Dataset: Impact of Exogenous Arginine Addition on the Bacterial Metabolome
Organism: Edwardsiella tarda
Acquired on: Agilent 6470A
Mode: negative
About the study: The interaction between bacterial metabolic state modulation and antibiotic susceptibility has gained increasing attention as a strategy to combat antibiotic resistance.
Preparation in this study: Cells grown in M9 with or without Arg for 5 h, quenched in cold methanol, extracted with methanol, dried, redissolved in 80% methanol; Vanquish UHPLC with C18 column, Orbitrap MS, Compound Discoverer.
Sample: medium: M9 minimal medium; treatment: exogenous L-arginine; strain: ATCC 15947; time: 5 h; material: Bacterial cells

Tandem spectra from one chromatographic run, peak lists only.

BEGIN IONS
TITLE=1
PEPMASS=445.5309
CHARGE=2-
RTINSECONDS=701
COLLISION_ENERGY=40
174.955 100
308.907 93
217.721 93
178.948 55
146.960 47
150.953 38
78.958 29
110.974 18
134.046 16
240.933 16
END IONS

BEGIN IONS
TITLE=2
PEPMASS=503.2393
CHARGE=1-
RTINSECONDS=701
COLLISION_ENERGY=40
174.955 100
304.914 77
146.960 60
434.871 27
118.965 6
267.233 5
435.249 2
160.976 2
248.923 2
276.918 2
END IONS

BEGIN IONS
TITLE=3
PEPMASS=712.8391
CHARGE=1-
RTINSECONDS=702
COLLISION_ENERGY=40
174.955 100
304.914 71
146.960 42
220.001 29
372.900 23
440.891 19
304.950 7
593.566 5
396.852 5
382.255 5
END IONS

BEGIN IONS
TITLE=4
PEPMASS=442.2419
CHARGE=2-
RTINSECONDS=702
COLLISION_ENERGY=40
174.955 100
305.917 82
146.960 67
175.959 53
304.913 42
152.995 23
306.913 19
147.963 19
253.217 16
267.233 12
END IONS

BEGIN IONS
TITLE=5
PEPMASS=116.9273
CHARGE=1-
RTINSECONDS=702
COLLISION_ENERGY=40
116.928 100
99.925 18
100.925 4
101.923 1
END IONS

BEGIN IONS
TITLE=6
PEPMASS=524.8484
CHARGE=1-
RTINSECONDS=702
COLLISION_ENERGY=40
174.955 100
146.960 55
296.267 53
217.747 43
304.914 36
320.885 28
78.958 24
152.995 23
295.265 19
227.201 13
END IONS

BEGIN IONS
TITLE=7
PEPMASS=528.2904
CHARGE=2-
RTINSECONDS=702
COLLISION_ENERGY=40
267.233 100
152.995 37
217.681 35
78.958 25
217.654 24
528.291 16
460.797 16
330.838 14
174.955 13
146.960 12
END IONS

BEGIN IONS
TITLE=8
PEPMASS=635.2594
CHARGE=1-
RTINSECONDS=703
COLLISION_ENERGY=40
78.958 100
152.995 70
174.955 69
217.872 42
146.960 41
304.915 40
171.005 39
217.898 31
635.262 26
164.926 23
END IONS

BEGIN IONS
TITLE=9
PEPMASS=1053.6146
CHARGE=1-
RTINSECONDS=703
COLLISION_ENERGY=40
152.995 100
78.958 77
267.233 28
1053.619 26
295.263 24
560.299 21
220.123 13
588.333 12
174.954 8
96.968 5
END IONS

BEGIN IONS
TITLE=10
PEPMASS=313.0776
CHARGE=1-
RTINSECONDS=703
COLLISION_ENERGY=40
174.955 100
146.960 95
91.021 68
176.961 53
115.920 45
182.945 39
154.950 30
138.906 26
148.965 22
94.916 22
END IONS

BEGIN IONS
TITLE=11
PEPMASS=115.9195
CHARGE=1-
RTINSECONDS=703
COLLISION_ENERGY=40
115.920 100
99.925 31
100.924 1
END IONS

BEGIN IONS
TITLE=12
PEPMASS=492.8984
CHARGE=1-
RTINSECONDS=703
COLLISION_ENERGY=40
164.926 100
267.233 98
288.935 83
174.955 77
227.201 74
294.885 65
152.995 61
136.931 49
146.960 46
219.956 43
END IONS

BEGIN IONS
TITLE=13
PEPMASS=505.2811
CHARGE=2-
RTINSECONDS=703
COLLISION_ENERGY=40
174.955 100
253.217 62
267.233 57
146.960 52
436.873 48
152.994 43
306.916 36
164.927 35
304.915 33
78.958 28
END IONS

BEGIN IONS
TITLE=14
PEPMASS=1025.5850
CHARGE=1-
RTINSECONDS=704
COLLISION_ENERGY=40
152.995 100
78.958 77
267.232 63
1025.586 36
560.298 30
218.127 8
218.100 8
96.968 6
174.955 4
304.913 3
END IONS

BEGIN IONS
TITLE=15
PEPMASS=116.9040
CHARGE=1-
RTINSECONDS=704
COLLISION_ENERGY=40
99.925 100
100.925 21
116.902 6
END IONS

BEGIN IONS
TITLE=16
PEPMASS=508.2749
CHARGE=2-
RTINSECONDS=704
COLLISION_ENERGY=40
174.955 100
304.914 90
146.960 46
372.901 9
267.233 8
227.201 7
220.043 6
78.958 6
152.995 5
508.280 3
END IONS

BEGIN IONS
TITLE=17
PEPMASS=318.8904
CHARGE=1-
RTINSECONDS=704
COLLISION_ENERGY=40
174.955 100
146.960 50
221.086 23
118.898 15
118.964 14
238.873 12
190.851 9
252.853 9
296.832 8
298.990 7
END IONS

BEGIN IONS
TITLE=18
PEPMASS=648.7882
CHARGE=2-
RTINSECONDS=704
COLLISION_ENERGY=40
174.955 100
152.994 88
304.914 55
146.960 53
434.870 46
171.005 37
217.632 20
267.234 18
217.593 11
421.237 9
END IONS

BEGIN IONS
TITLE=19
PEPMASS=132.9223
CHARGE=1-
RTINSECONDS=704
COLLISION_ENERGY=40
115.920 100
132.922 11
116.919 8
100.932 5
117.917 5
END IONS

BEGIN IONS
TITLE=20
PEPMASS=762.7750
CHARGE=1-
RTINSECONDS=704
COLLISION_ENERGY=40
174.955 100
146.960 47
304.913 37
434.873 24
564.826 15
END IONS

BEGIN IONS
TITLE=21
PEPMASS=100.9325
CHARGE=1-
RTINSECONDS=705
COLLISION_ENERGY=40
100.932 100
86.000 5
94.125 1
83.930 1
END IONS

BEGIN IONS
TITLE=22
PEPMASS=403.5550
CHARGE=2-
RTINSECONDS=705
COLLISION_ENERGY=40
78.958 100
134.046 31
267.233 17
403.555 10
158.925 9
219.668 8
336.028 6
96.968 6
728.156 5
174.955 5
END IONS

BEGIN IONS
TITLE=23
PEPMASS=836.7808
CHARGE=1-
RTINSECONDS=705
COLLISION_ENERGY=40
174.955 100
304.913 65
146.960 47
564.831 35
434.872 11
277.087 6
118.966 6
387.148 6
363.838 5
91.928 5
END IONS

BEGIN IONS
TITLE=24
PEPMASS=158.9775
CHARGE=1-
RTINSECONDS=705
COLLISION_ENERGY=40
130.982 100
102.987 38
86.993 14
99.924 8
114.987 8
70.998 6
158.977 6
131.983 4
115.919 4
144.998 2
END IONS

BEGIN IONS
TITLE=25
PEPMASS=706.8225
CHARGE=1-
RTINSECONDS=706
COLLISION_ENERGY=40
174.955 100
434.871 72
304.913 59
146.960 56
502.858 14
220.881 8
118.965 4
568.542 2
359.885 2
497.156 2
END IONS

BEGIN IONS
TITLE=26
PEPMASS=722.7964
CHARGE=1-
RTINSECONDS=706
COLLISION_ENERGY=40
174.955 100
304.913 68
146.960 54
434.872 26
224.859 12
372.905 11
607.370 9
547.044 8
94.051 7
97.864 7
END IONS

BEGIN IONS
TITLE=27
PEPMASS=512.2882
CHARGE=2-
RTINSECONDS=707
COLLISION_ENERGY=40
267.233 100
152.995 36
512.288 34
78.958 17
757.346 13
220.007 11
268.237 8
174.955 7
308.906 7
603.342 6
END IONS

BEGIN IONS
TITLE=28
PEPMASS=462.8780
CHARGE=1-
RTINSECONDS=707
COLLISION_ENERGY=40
174.955 100
146.960 49
295.264 49
267.233 44
242.943 39
78.958 36
190.927 36
102.948 36
227.201 29
146.938 21
END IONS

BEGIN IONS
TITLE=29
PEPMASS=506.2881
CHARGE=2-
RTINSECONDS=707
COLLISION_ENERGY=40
267.233 100
152.995 82
255.233 54
219.465 43
174.955 42
506.287 39
253.217 33
78.958 32
438.862 25
268.236 23
END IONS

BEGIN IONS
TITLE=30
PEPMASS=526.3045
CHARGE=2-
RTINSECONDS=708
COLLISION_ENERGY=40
526.304 100
267.233 95
295.264 84
152.995 68
78.958 36
174.955 34
146.960 23
390.862 14
321.904 14
191.946 13
END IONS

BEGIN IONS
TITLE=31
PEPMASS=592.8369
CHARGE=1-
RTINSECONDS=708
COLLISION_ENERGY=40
279.233 100
152.995 62
174.955 50
78.958 29
146.960 27
304.913 23
280.236 19
415.227 12
524.309 11
296.269 10
END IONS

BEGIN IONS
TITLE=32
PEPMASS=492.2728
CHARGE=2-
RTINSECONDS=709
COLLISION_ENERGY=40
267.233 100
492.271 74
227.201 74
164.926 65
152.995 55
174.955 51
218.647 39
218.675 35
294.884 33
146.960 31
END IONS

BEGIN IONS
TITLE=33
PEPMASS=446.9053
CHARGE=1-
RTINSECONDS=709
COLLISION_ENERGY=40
174.955 100
146.960 52
242.943 43
310.931 8
118.965 6
136.908 5
164.926 4
180.898 3
310.859 3
92.919 2
END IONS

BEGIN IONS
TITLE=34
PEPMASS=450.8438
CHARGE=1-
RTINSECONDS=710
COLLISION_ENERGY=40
174.955 100
146.960 84
304.914 80
253.217 66
78.958 11
282.251 10
118.965 8
254.221 7
178.948 5
314.859 4
END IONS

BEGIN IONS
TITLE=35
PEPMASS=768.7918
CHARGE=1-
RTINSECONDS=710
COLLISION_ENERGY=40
174.955 100
146.960 53
304.913 50
564.831 30
434.871 23
220.931 18
581.652 4
492.334 4
586.756 4
196.951 4
END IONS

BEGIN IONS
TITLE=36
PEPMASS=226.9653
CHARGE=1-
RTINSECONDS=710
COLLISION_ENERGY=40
158.977 100
130.982 87
114.987 18
102.987 17
219.119 15
86.993 11
70.998 7
150.915 6
219.094 5
131.984 4
END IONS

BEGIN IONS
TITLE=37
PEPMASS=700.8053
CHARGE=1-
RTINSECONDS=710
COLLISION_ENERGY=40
174.955 100
304.913 57
146.960 51
434.872 36
564.828 26
220.159 14
118.965 4
248.923 3
236.178 3
692.645 2
END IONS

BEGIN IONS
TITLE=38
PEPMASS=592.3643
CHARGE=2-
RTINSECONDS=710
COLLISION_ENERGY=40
279.232 100
152.995 65
174.955 58
524.309 27
296.268 27
146.960 22
304.914 20
218.535 14
218.508 13
280.238 13
END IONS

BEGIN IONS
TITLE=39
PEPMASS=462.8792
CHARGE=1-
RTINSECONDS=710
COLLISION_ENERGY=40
295.264 100
174.955 76
146.938 35
190.928 33
146.960 28
267.232 23
224.852 20
102.947 20
242.943 17
281.248 15
END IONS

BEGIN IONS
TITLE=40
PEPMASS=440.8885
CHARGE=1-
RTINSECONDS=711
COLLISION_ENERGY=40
174.955 100
304.914 97
146.960 70
118.965 7
218.843 2
218.816 2
160.976 2
248.924 2
305.917 1
276.919 1
END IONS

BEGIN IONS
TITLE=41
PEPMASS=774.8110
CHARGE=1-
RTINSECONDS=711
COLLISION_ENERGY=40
174.955 100
304.913 61
218.766 59
434.871 52
146.960 47
502.861 23
END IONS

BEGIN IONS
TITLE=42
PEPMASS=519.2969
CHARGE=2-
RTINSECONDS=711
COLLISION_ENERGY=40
174.955 100
304.914 88
146.960 53
267.233 38
152.995 17
78.958 12
519.297 11
134.046 9
771.368 7
118.965 5
END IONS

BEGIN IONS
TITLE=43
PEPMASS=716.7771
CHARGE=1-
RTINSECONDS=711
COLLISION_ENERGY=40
174.955 100
434.872 61
146.960 53
304.915 52
78.957 9
73.002 8
386.185 8
224.864 8
63.926 7
END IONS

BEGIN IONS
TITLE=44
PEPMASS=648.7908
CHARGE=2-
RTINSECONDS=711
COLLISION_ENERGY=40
152.995 100
174.955 95
304.914 61
171.005 50
434.871 48
146.960 45
217.612 36
267.234 15
217.639 12
421.236 9
END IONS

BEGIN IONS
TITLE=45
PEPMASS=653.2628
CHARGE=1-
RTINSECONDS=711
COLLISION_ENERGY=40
328.995 100
174.955 72
78.958 51
180.921 41
136.931 35
304.913 35
146.960 33
164.926 24
607.262 19
254.959 19
END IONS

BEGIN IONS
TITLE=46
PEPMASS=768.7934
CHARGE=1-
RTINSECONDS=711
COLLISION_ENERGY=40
174.955 100
304.913 62
146.960 41
564.830 30
434.869 26
632.826 7
767.065 5
90.864 3
END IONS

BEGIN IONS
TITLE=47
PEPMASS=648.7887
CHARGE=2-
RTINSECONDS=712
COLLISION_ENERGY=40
174.955 100
152.995 84
171.006 45
304.913 44
146.960 42
434.871 37
267.232 14
421.236 12
96.968 7
512.835 6
END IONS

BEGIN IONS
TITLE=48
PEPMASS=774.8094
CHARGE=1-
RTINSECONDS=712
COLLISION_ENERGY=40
174.955 100
218.786 66
304.915 59
146.960 54
434.872 52
502.863 22
482.111 9
360.392 8
166.909 8
499.974 8
END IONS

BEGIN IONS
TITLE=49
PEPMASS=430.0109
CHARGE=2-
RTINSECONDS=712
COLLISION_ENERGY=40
78.958 100
164.926 53
294.884 49
304.913 30
174.955 29
136.931 26
146.960 24
152.994 16
218.761 15
227.202 11
END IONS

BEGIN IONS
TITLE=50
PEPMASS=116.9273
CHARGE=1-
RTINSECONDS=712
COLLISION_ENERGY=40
116.928 100
99.925 18
100.925 3
END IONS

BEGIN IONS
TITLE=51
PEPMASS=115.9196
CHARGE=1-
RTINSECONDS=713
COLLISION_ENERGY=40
115.920 100
99.925 35
100.925 1
END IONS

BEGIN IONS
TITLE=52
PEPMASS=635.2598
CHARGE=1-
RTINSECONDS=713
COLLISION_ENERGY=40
78.958 100
152.995 70
217.815 46
171.005 41
635.261 29
174.955 29
407.218 21
304.914 17
146.961 15
164.926 13
END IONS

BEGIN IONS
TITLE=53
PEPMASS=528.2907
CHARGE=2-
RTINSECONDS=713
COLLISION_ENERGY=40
267.233 100
218.232 53
152.995 34
460.796 27
330.839 21
174.955 18
78.958 16
528.290 14
789.359 13
268.237 12
END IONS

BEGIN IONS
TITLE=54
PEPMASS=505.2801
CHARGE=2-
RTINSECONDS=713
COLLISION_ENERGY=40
174.955 100
146.960 52
436.875 39
267.233 39
164.926 38
306.916 37
304.913 36
253.217 35
505.282 23
152.995 22
END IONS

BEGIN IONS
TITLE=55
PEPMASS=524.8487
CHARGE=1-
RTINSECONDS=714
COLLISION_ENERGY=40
296.267 100
174.955 62
152.995 41
146.960 37
295.264 36
78.958 31
320.885 20
304.914 19
242.942 10
227.201 9
END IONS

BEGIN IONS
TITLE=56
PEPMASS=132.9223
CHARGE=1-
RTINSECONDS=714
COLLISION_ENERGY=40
115.919 100
132.922 11
116.919 8
117.917 5
100.932 4
115.939 2
99.924 1
115.894 1
END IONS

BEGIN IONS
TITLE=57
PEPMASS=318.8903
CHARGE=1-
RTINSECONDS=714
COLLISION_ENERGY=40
174.955 100
146.960 66
118.898 33
238.873 25
100.952 20
138.906 17
115.920 15
136.894 14
118.965 13
94.916 12
END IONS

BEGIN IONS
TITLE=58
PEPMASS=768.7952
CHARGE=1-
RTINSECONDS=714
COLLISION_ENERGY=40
174.955 100
304.913 63
146.960 51
564.826 39
434.873 22
220.938 20
764.512 7
485.021 7
237.842 6
110.023 6
END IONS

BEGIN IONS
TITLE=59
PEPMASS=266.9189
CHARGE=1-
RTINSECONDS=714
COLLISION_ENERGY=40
115.919 100
130.943 69
198.885 36
170.891 29
100.933 27
221.842 20
134.894 20
99.925 16
118.899 15
222.819 13
END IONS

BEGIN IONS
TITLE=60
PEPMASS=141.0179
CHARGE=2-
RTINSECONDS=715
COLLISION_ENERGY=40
221.181 100
125.954 40
96.959 36
141.017 25
167.889 24
125.995 23
97.004 22
92.129 21
56.927 20
END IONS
